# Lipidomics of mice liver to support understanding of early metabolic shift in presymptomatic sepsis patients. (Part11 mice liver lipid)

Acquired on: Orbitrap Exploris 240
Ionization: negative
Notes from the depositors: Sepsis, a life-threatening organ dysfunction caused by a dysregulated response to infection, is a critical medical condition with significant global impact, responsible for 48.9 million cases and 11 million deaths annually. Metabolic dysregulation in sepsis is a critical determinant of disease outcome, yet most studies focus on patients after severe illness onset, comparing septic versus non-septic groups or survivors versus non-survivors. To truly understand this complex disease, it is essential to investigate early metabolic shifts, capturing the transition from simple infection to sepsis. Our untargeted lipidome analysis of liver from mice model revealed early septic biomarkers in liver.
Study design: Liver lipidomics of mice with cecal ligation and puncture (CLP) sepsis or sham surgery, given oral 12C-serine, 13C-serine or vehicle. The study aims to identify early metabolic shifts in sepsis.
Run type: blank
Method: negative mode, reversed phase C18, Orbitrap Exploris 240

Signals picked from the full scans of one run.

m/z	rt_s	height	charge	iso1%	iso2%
765.802	1175	4.4e4	-	-	-
303.939	1175	4.1e4	-	-	-
264.934	1175	3.7e4	-	-	-
543.162	1175	3.7e4	-	-	-
607.328	1175	3.7e4	-	-	-
339.912	1175	3.6e4	-	-	-
359.875	1175	3.5e4	-	-	-
563.837	1175	2.7e4	-	-	-
824.809	1176	2.9e4	-	-	-
239.067	1177	3.3e4	-	-	-
651.877	1177	3.2e4	-	-	-
461.116	1177	3.1e4	-	-	-
332.941	1177	2.7e4	-	-	-
803.832	1178	3.7e4	-	-	-
637.832	1178	3.4e4	-	-	-
793.864	1178	2.9e4	-	-	-
391.030	1178	2.7e4	-	-	-
697.816	1179	5.7e4	-	-	-
391.004	1179	3.6e4	-	-	-
775.832	1179	3.3e4	-	-	-
245.893	1179	3.0e4	-	-	-
384.897	1179	5.2e4	-	-	-
495.850	1179	4.6e4	-	-	-
322.904	1179	4.2e4	-	-	-
825.824	1179	4.0e4	-	-	-
692.848	1179	3.6e4	-	-	-
422.230	1179	3.1e4	-	-	-
945.823	1179	3.0e4	-	-	-
316.909	1179	2.6e4	-	-	-
313.968	1179	2.6e4	-	-	-
478.390	1180	4.7e4	-	-	-
418.916	1180	4.3e4	-	-	-
475.857	1180	3.6e4	-	-	-
448.839	1181	4.6e4	-	-	-
518.823	1181	3.8e4	-	-	-
449.855	1181	4.7e4	-	-	-
427.861	1181	3.7e4	-	-	-
488.886	1181	3.2e4	-	-	-
944.809	1182	4.2e4	-	-	-
651.105	1182	3.9e4	-	-	-
544.862	1183	4.2e4	-	-	-
209.080	1183	3.6e4	-	-	-
217.865	1183	3.6e4	-	-	-
475.175	1183	3.9e4	-	-	-
354.848	1183	3.7e4	-	-	-
227.894	1183	3.2e4	-	-	-
478.922	1183	2.8e4	-	-	-
699.810	1184	3.8e4	-	-	-
407.899	1185	3.9e4	-	-	-
697.816	1185	4.7e4	-	-	-
307.923	1185	4.0e4	-	-	-
383.865	1185	4.0e4	-	-	-
451.852	1185	3.7e4	-	-	-
359.875	1185	3.5e4	-	-	-
248.922	1185	3.3e4	-	-	-
710.824	1185	2.8e4	-	-	-
386.939	1185	2.5e4	-	-	-
326.904	1186	5.4e4	-	-	-
504.135	1186	4.4e4	-	-	-
284.924	1186	4.0e4	-	-	-
815.793	1187	4.8e4	-	-	-
519.839	1187	4.3e4	-	-	-
510.844	1187	3.1e4	-	-	-
846.736	1187	3.0e4	-	-	-
611.832	1187	5.6e4	-	-	-
735.844	1187	3.9e4	-	-	-
522.914	1187	3.1e4	-	-	-
417.899	1187	2.9e4	-	-	-
586.811	1188	5.1e4	-	-	-
453.867	1188	3.4e4	-	-	-
690.864	1188	3.4e4	-	-	-
318.952	1188	3.2e4	-	-	-
385.879	1188	3.0e4	-	-	-
383.143	1188	3.0e4	-	-	-
354.908	1188	2.9e4	-	-	-
342.969	1189	5.5e4	-	-	-
340.203	1189	4.3e4	-	-	-
715.847	1189	4.0e4	-	-	-
422.229	1189	3.7e4	-	-	-
858.762	1189	3.6e4	-	-	-
870.803	1189	3.3e4	-	-	-
609.557	1189	3.0e4	-	-	-
764.769	1190	4.4e4	-	-	-
461.116	1190	3.4e4	-	-	-
486.903	1191	4.6e4	-	-	-
340.899	1191	4.3e4	-	-	-
590.902	1191	3.6e4	-	-	-
354.849	1191	3.0e4	-	-	-
554.890	1191	3.0e4	-	-	-
722.786	1191	4.5e4	-	-	-
844.801	1191	4.5e4	-	-	-
488.886	1191	4.5e4	-	-	-
530.867	1191	4.4e4	-	-	-
563.836	1191	4.1e4	-	-	-
924.753	1191	4.0e4	-	-	-
733.831	1192	4.2e4	-	-	-
205.840	1192	4.1e4	-	-	-
647.859	1192	3.8e4	-	-	-
495.850	1192	3.8e4	-	-	-
227.498	1192	3.5e4	-	-	-
996.822	1192	3.3e4	-	-	-
245.893	1192	3.2e4	-	-	-
370.886	1193	4.0e4	-	-	-
250.965	1193	3.8e4	-	-	-
298.156	1193	3.2e4	-	-	-
501.116	1193	3.0e4	-	-	-
664.827	1193	5.1e4	-	-	-
655.815	1193	5.0e4	-	-	-
504.884	1193	4.3e4	-	-	-
451.851	1193	4.1e4	-	-	-
631.824	1193	3.2e4	-	-	-
478.943	1194	4.6e4	-	-	-
667.857	1195	4.8e4	-	-	-
203.941	1195	2.6e4	-	-	-
583.118	1195	4.2e4	-	-	-
622.877	1195	3.9e4	-	-	-
216.937	1195	3.8e4	-	-	-
506.860	1196	3.8e4	-	-	-
489.214	1197	5.4e4	-	-	-
454.927	1197	4.9e4	-	-	-
697.815	1197	4.3e4	-	-	-
504.135	1197	4.1e4	-	-	-
637.832	1197	4.0e4	-	-	-
770.864	1197	3.4e4	-	-	-
543.161	1197	3.2e4	-	-	-
705.819	1197	2.8e4	-	-	-
669.791	1197	2.8e4	-	-	-
327.921	1197	3.7e4	-	-	-
710.761	1197	3.4e4	-	-	-
644.770	1197	2.9e4	-	-	-
354.909	1198	4.2e4	-	-	-
725.814	1198	3.2e4	-	-	-
207.976	1198	2.6e4	-	-	-
492.821	1198	4.8e4	-	-	-
512.927	1198	4.7e4	-	-	-
614.920	1198	4.4e4	-	-	-
407.899	1198	3.0e4	-	-	-
475.857	1198	3.0e4	-	-	-
579.872	1199	4.9e4	-	-	-
597.134	1199	4.7e4	-	-	-
443.897	1199	4.1e4	-	-	-
475.175	1199	3.8e4	-	-	-
356.846	1199	3.6e4	-	-	-
386.939	1199	3.4e4	-	-	-
554.890	1200	5.1e4	-	-	-
447.917	1200	3.4e4	-	-	-
910.774	1200	5.0e4	-	-	-
417.899	1200	4.1e4	-	-	-
418.915	1200	4.1e4	-	-	-
893.812	1200	3.8e4	-	-	-
345.171	1200	3.8e4	-	-	-
607.329	1200	3.5e4	-	-	-
574.848	1201	3.9e4	-	-	-
364.938	1201	3.7e4	-	-	-
768.781	1201	3.2e4	-	-	-
207.837	1201	3.0e4	-	-	-
779.826	1202	4.5e4	-	-	-
427.862	1202	4.3e4	-	-	-
519.839	1202	3.7e4	-	-	-
340.203	1202	3.7e4	-	-	-
655.815	1202	4.6e4	-	-	-
924.752	1202	4.1e4	-	-	-
512.166	1202	3.8e4	-	-	-
520.872	1203	4.3e4	-	-	-
680.837	1203	2.8e4	-	-	-
873.756	1203	2.6e4	-	-	-
945.825	1204	4.6e4	-	-	-
327.921	1204	4.3e4	-	-	-
920.802	1204	4.1e4	-	-	-
746.793	1204	3.1e4	-	-	-
309.174	1204	3.0e4	-	-	-
349.911	1204	4.1e4	-	-	-
756.822	1204	3.9e4	-	-	-
359.875	1204	3.7e4	-	-	-
583.887	1204	3.3e4	-	-	-
303.939	1204	3.3e4	-	-	-
631.823	1205	3.9e4	-	-	-
690.865	1205	3.7e4	-	-	-
700.795	1205	2.5e4	-	-	-
293.178	1206	4.2e4	-	-	-
586.810	1206	4.1e4	-	-	-
292.986	1206	3.7e4	-	-	-
307.922	1206	3.7e4	-	-	-
978.765	1206	3.4e4	-	-	-
544.861	1206	2.8e4	-	-	-
404.881	1206	2.8e4	-	-	-
522.915	1206	3.9e4	-	-	-
422.230	1206	3.2e4	-	-	-
354.848	1206	2.7e4	-	-	-
385.880	1206	2.6e4	-	-	-
857.778	1207	4.7e4	-	-	-
422.836	1207	3.9e4	-	-	-
859.779	1207	3.9e4	-	-	-
384.919	1207	3.1e4	-	-	-
563.836	1207	3.0e4	-	-	-
470.916	1207	3.0e4	-	-	-
835.785	1207	2.9e4	-	-	-
504.884	1208	4.2e4	-	-	-
723.802	1208	4.1e4	-	-	-
429.859	1208	3.0e4	-	-	-
232.932	1208	2.7e4	-	-	-
340.899	1208	4.5e4	-	-	-
775.832	1208	4.0e4	-	-	-
227.494	1208	4.0e4	-	-	-
203.941	1208	3.3e4	-	-	-
290.856	1208	2.4e4	-	-	-
515.131	1209	4.9e4	-	-	-
1002.770	1209	4.9e4	-	-	-
478.922	1209	3.2e4	-	-	-
715.847	1210	4.1e4	-	-	-
705.820	1210	3.9e4	-	-	-
883.783	1210	3.8e4	-	-	-
801.818	1210	3.5e4	-	-	-
205.840	1210	3.3e4	-	-	-
394.853	1210	2.7e4	-	-	-
546.932	1210	4.7e4	-	-	-
438.874	1210	3.4e4	-	-	-
355.157	1210	3.1e4	-	-	-
803.832	1210	3.0e4	-	-	-
791.790	1211	5.6e4	-	-	-
760.835	1211	3.7e4	-	-	-
292.987	1211	2.5e4	-	-	-
679.850	1212	4.3e4	-	-	-
383.142	1212	2.8e4	-	-	-
490.824	1212	5.6e4	-	-	-
1003.782	1212	5.5e4	-	-	-
770.865	1212	4.4e4	-	-	-
452.943	1212	3.9e4	-	-	-
207.976	1212	3.3e4	-	-	-
966.739	1212	3.1e4	-	-	-
849.749	1212	2.8e4	-	-	-
447.916	1212	2.7e4	-	-	-
349.912	1213	3.6e4	-	-	-
656.812	1213	3.5e4	-	-	-
657.828	1213	3.3e4	-	-	-
711.773	1213	3.3e4	-	-	-
370.886	1213	3.2e4	-	-	-
824.808	1213	3.0e4	-	-	-
586.811	1214	4.3e4	-	-	-
765.804	1214	3.7e4	-	-	-
1054.782	1214	3.6e4	-	-	-
651.105	1214	3.1e4	-	-	-
391.004	1214	4.2e4	-	-	-
925.766	1214	3.7e4	-	-	-
217.866	1214	3.3e4	-	-	-
380.159	1214	3.1e4	-	-	-
529.146	1215	5.3e4	-	-	-
478.390	1215	4.9e4	-	-	-
396.891	1215	3.6e4	-	-	-
970.750	1215	2.6e4	-	-	-
802.817	1216	4.8e4	-	-	-
475.857	1216	2.8e4	-	-	-
354.849	1216	2.7e4	-	-	-
462.879	1216	5.6e4	-	-	-
344.135	1216	4.3e4	-	-	-
486.903	1216	4.0e4	-	-	-
701.809	1216	3.3e4	-	-	-
369.904	1216	3.0e4	-	-	-
690.864	1217	5.7e4	-	-	-
495.850	1217	5.0e4	-	-	-
795.803	1217	4.8e4	-	-	-
286.922	1217	2.4e4	-	-	-
227.495	1218	4.9e4	-	-	-
364.938	1218	4.2e4	-	-	-
1044.754	1218	4.2e4	-	-	-
227.967	1218	3.8e4	-	-	-
883.783	1218	3.6e4	-	-	-
992.737	1218	3.4e4	-	-	-
295.955	1218	3.2e4	-	-	-
612.847	1218	2.8e4	-	-	-
832.758	1218	4.3e4	-	-	-
980.776	1218	4.1e4	-	-	-
384.919	1218	3.7e4	-	-	-
792.786	1219	4.9e4	-	-	-
296.951	1219	4.9e4	-	-	-
779.825	1219	3.8e4	-	-	-
522.915	1219	3.4e4	-	-	-
475.175	1219	3.1e4	-	-	-
451.851	1219	2.6e4	-	-	-
622.877	1219	5.3e4	-	-	-
454.927	1219	4.6e4	-	-	-
590.902	1219	4.2e4	-	-	-
574.848	1219	4.0e4	-	-	-
868.791	1219	4.0e4	-	-	-
692.848	1219	3.8e4	-	-	-
655.814	1220	5.5e4	-	-	-
945.823	1220	5.2e4	-	-	-
554.890	1220	5.0e4	-	-	-
651.876	1220	4.3e4	-	-	-
344.998	1220	3.6e4	-	-	-
404.881	1220	3.3e4	-	-	-
569.845	1220	3.2e4	-	-	-
221.903	1221	3.5e4	-	-	-
322.904	1221	2.6e4	-	-	-
747.805	1221	5.5e4	-	-	-
898.747	1221	3.8e4	-	-	-
669.790	1221	3.3e4	-	-	-
593.122	1221	3.2e4	-	-	-
769.796	1221	3.0e4	-	-	-
391.031	1221	2.8e4	-	-	-
298.157	1221	2.7e4	-	-	-
563.837	1222	3.7e4	-	-	-
334.940	1222	3.0e4	-	-	-
229.921	1223	4.0e4	-	-	-
340.899	1223	3.8e4	-	-	-
848.735	1223	2.5e4	-	-	-
711.837	1223	5.0e4	-	-	-
217.866	1223	4.0e4	-	-	-
978.764	1223	3.8e4	-	-	-
478.390	1223	3.7e4	-	-	-
705.821	1223	3.2e4	-	-	-
205.840	1223	3.0e4	-	-	-
775.831	1224	4.4e4	-	-	-
583.118	1224	4.2e4	-	-	-
383.865	1224	4.2e4	-	-	-
506.861	1224	3.7e4	-	-	-
339.912	1224	3.0e4	-	-	-
926.750	1224	3.0e4	-	-	-
492.820	1225	4.3e4	-	-	-
735.844	1225	5.0e4	-	-	-
893.810	1225	4.6e4	-	-	-
429.859	1225	4.0e4	-	-	-
924.753	1226	4.6e4	-	-	-
355.158	1226	3.7e4	-	-	-
902.754	1226	2.8e4	-	-	-
764.769	1227	5.4e4	-	-	-
494.245	1227	5.1e4	-	-	-
400.926	1227	4.1e4	-	-	-
642.835	1227	3.8e4	-	-	-
656.849	1227	3.4e4	-	-	-
927.771	1227	3.4e4	-	-	-
296.951	1227	2.9e4	-	-	-
993.753	1227	3.3e4	-	-	-
678.805	1227	3.0e4	-	-	-
327.921	1228	3.6e4	-	-	-
860.773	1228	3.5e4	1	86	-
779.760	1228	3.3e4	-	-	-
816.817	1228	3.3e4	-	-	-
715.847	1229	4.5e4	-	-	-
705.819	1229	4.2e4	-	-	-
504.135	1229	3.9e4	-	-	-
547.957	1229	3.6e4	-	-	-
593.122	1229	3.3e4	-	-	-
609.556	1229	2.6e4	-	-	-
486.903	1229	3.8e4	-	-	-
295.954	1229	3.4e4	-	-	-
489.214	1230	3.4e4	-	-	-
438.874	1230	2.8e4	-	-	-
851.822	1230	2.8e4	-	-	-
478.943	1231	4.7e4	-	-	-
883.781	1231	4.6e4	-	-	-
793.800	1231	4.3e4	-	-	-
658.890	1231	4.0e4	-	-	-
749.805	1231	2.9e4	-	-	-
815.792	1232	5.5e4	-	-	-
935.795	1232	5.3e4	-	-	-
516.827	1232	4.6e4	-	-	-
920.802	1233	4.5e4	-	-	-
1054.781	1233	3.9e4	-	-	-
828.824	1233	3.8e4	-	-	-
1013.812	1233	3.6e4	-	-	-
429.859	1233	2.9e4	-	-	-
245.893	1233	2.9e4	-	-	-
206.943	1233	4.1e4	-	-	-
631.824	1233	3.9e4	-	-	-
841.796	1233	3.9e4	-	-	-
992.738	1234	4.2e4	-	-	-
614.919	1234	3.8e4	-	-	-
543.846	1235	5.3e4	-	-	-
495.849	1235	3.8e4	-	-	-
724.800	1235	3.7e4	-	-	-
926.750	1235	3.6e4	-	-	-
727.815	1235	3.6e4	-	-	-
202.073	1235	3.3e4	-	-	-
231.917	1235	2.9e4	-	-	-
620.844	1236	4.7e4	-	-	-
858.762	1236	4.5e4	-	-	-
590.902	1236	4.2e4	-	-	-
207.837	1236	4.1e4	-	-	-
902.756	1236	4.0e4	-	-	-
221.903	1236	3.2e4	-	-	-
460.865	1237	4.6e4	-	-	-
719.864	1237	4.2e4	-	-	-
263.889	1237	4.1e4	-	-	-
936.779	1237	3.6e4	-	-	-
569.845	1237	3.4e4	-	-	-
443.897	1237	4.7e4	-	-	-
318.952	1237	4.4e4	-	-	-
407.899	1237	4.3e4	-	-	-
679.850	1237	4.3e4	-	-	-
699.811	1237	4.3e4	-	-	-
773.807	1237	3.8e4	-	-	-
824.809	1237	3.6e4	-	-	-
313.969	1237	2.5e4	-	-	-
793.804	1238	3.2e4	-	-	-
400.926	1238	2.5e4	-	-	-
385.879	1239	3.4e4	-	-	-
309.174	1239	4.5e4	-	-	-
803.831	1239	4.2e4	-	-	-
868.792	1239	4.1e4	-	-	-
